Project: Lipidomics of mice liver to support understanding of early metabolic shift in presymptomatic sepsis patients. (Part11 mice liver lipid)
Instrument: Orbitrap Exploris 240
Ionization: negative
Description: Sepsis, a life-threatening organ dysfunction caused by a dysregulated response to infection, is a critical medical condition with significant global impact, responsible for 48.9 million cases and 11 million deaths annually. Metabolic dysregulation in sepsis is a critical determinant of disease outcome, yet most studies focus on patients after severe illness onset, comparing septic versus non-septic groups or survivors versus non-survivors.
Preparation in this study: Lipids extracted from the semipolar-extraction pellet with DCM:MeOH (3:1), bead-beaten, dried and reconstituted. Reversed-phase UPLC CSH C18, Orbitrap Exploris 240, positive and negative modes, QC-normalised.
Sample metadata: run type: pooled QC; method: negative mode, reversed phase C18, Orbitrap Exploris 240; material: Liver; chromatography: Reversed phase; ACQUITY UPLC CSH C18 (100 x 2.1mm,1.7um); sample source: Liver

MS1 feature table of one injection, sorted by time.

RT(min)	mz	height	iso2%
6.09	203.074	2.1e5	-
6.09	828.563	1.9e5	-
6.09	594.122	1.8e5	-
6.09	908.517	1.4e5	-
6.09	1054.521	7.2e4	-
6.10	203.087	4.3e5	-
6.10	981.520	3.4e5	-
6.10	804.479	3.1e5	-
6.10	744.496	1.7e5	-
6.10	1103.142	1.4e5	-
6.10	232.915	1.2e5	-
6.10	934.521	9.9e4	-
6.11	981.077	2.5e5	-
6.11	989.109	2.2e5	-
6.11	784.513	2.1e5	-
6.11	965.110	2.1e5	-
6.11	892.529	1.7e5	-
6.11	991.108	1.3e5	-
6.11	365.884	1.1e5	-
6.13	1019.084	2.2e5	45
6.13	1027.115	1.9e5	-
6.13	866.450	1.7e5	-
6.13	1001.159	1.4e5	-
6.13	1003.090	1.4e5	-
6.13	911.195	1.4e5	-
6.13	794.451	7.4e4	-
6.14	225.025	3.7e5	-
6.14	992.188	3.2e5	-
6.14	920.184	3.0e5	-
6.14	963.192	1.8e5	59
6.14	1026.114	1.7e5	-
6.14	805.481	1.3e5	-
6.14	961.228	1.1e5	-
6.14	638.833	9.4e4	-
6.14	378.858	8.8e4	-
6.15	297.047	4.8e5	-
6.15	387.097	3.3e5	22
6.15	989.209	2.9e5	-
6.15	859.534	2.6e5	-
6.15	994.047	2.4e5	-
